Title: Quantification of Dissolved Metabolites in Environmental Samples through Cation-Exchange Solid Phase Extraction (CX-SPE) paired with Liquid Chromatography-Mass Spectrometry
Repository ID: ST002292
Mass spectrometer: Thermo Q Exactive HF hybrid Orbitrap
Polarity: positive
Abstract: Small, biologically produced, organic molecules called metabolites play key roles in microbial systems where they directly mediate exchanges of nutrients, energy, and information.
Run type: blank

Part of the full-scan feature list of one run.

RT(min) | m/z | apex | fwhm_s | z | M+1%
5.14 | 67.030 | 1.9e4 | 15 | - | -
5.14 | 220.170 | 1.7e4 | 20 | - | -
5.15 | 136.062 | 1.0e5 | 24 | - | -
5.15 | 615.121 | 8.1e4 | 19 | - | -
5.15 | 487.655 | 4.8e4 | 19 | - | -
5.15 | 680.995 | 3.7e4 | 19 | - | -
5.15 | 277.923 | 3.4e4 | 16 | - | -
5.15 | 381.239 | 3.2e4 | 21 | - | -
5.15 | 246.134 | 2.3e4 | 55 | - | -
5.15 | 121.076 | 2.1e4 | 10 | - | -
5.15 | 164.093 | 1.9e4 | 9 | - | -
5.15 | 392.192 | 1.8e4 | 21 | - | -
5.15 | 243.134 | 1.6e4 | 16 | - | -
5.17 | 212.901 | 3.0e4 | 50 | - | -
5.17 | 198.186 | 2.8e4 | 195 | - | -
5.17 | 312.041 | 1.7e4 | 10 | - | -
5.18 | 144.077 | 4.9e4 | 28 | - | -
5.18 | 297.160 | 3.4e4 | 149 | - | -
5.18 | 420.007 | 2.3e4 | 15 | - | -
5.18 | 245.113 | 2.1e4 | 10 | - | -
5.18 | 108.056 | 1.9e4 | 16 | - | -
5.18 | 277.155 | 1.9e4 | 14 | - | -
5.20 | 97.065 | 2.3e4 | 169 | - | -
5.20 | 593.199 | 1.9e4 | 7 | - | -
5.20 | 141.102 | 1.6e4 | 6 | - | -
5.21 | 227.184 | 2.0e4 | 35 | - | -
5.23 | 146.082 | 4.9e4 | 28 | - | -
5.23 | 382.110 | 2.9e4 | 21 | - | -
5.23 | 123.081 | 2.7e4 | 42 | - | -
5.23 | 167.155 | 2.6e4 | 14 | - | -
5.23 | 258.243 | 2.0e4 | 16 | - | -
5.23 | 211.108 | 1.9e4 | 6 | - | -
5.23 | 88.022 | 1.8e4 | 13 | - | -
5.23 | 118.069 | 1.8e4 | 9 | - | -
5.24 | 192.945 | 6.3e4 | 18 | - | -
5.24 | 257.165 | 6.0e4 | 237 | - | -
5.24 | 489.011 | 5.7e4 | 18 | - | -
5.24 | 246.243 | 4.5e4 | 251 | - | -
5.24 | 323.175 | 3.7e4 | 13 | - | -
5.24 | 161.096 | 2.5e4 | 16 | - | -
5.24 | 209.129 | 2.1e4 | 92 | - | -
5.24 | 167.118 | 2.0e4 | 14 | - | -
5.24 | 149.060 | 1.9e4 | 37 | - | -
5.24 | 167.045 | 1.8e4 | 6 | - | -
5.26 | 678.998 | 7.1e4 | 22 | - | -
5.26 | 396.395 | 6.9e4 | 43 | - | -
5.26 | 474.269 | 4.8e4 | 289 | - | -
5.26 | 277.200 | 4.3e4 | 246 | - | -
5.26 | 211.294 | 3.3e4 | 50 | - | -
5.26 | 335.029 | 3.3e4 | 20 | - | -
5.26 | 123.941 | 3.2e4 | 19 | - | -
5.26 | 700.098 | 3.2e4 | 18 | - | -
5.26 | 148.994 | 2.9e4 | 19 | - | -
5.26 | 371.328 | 2.8e4 | 20 | - | -
5.26 | 371.229 | 2.4e4 | 150 | - | -
5.26 | 224.100 | 2.4e4 | 112 | - | -
5.26 | 488.156 | 2.2e4 | 17 | - | -
5.26 | 308.197 | 2.2e4 | 21 | - | -
5.26 | 140.071 | 2.2e4 | 31 | - | -
5.26 | 234.186 | 2.2e4 | 38 | - | -
5.26 | 590.064 | 2.0e4 | 9 | - | -
5.26 | 255.207 | 1.9e4 | 4 | - | -
5.26 | 337.184 | 1.8e4 | 6 | - | -
5.26 | 310.311 | 1.7e4 | 12 | - | -
5.26 | 115.051 | 1.7e4 | 10 | - | -
5.26 | 240.123 | 1.6e4 | 10 | - | -
5.26 | 398.994 | 1.6e4 | 7 | - | -
5.26 | 235.914 | 1.6e4 | 11 | - | -
5.28 | 181.102 | 7.2e4 | 15 | - | -
5.28 | 189.066 | 4.1e4 | 24 | - | -
5.28 | 366.211 | 3.1e4 | 90 | - | -
5.28 | 127.051 | 3.1e4 | 68 | - | -
5.28 | 298.177 | 3.1e4 | 72 | - | -
5.28 | 421.234 | 2.8e4 | 110 | - | -
5.28 | 280.170 | 2.7e4 | 42 | - | -
5.28 | 147.055 | 2.4e4 | 22 | - | -
5.28 | 288.145 | 2.4e4 | 72 | - | -
5.28 | 244.119 | 2.1e4 | 28 | - | -
5.28 | 268.155 | 2.1e4 | 30 | - | -
5.28 | 150.113 | 2.0e4 | 11 | - | -
5.28 | 89.060 | 1.9e4 | 6 | - | -
5.28 | 154.050 | 1.9e4 | 16 | - | -
5.28 | 158.118 | 1.8e4 | 41 | - | -
5.28 | 329.171 | 1.8e4 | 8 | - | -
5.28 | 166.080 | 1.8e4 | 13 | - | -
5.28 | 316.321 | 1.8e4 | 9 | - | -
5.29 | 425.178 | 5.5e4 | 116 | - | -
5.29 | 120.081 | 4.3e4 | 44 | - | -
5.29 | 134.091 | 3.0e4 | 19 | - | -
5.29 | 452.322 | 2.4e4 | 7 | - | -
5.29 | 212.165 | 2.1e4 | 7 | - | -
5.29 | 131.082 | 2.0e4 | 15 | - | -
5.29 | 250.942 | 1.9e4 | 14 | - | -
5.29 | 398.265 | 1.9e4 | 8 | - | -
5.29 | 182.045 | 1.8e4 | 11 | - | -
5.32 | 135.097 | 9.7e4 | 19 | - | -
5.32 | 316.176 | 2.4e4 | 36 | - | -
5.32 | 233.915 | 2.4e4 | 92 | - | -
5.34 | 177.114 | 2.4e4 | 13 | - | -
5.34 | 61.062 | 2.0e4 | 9 | - | -
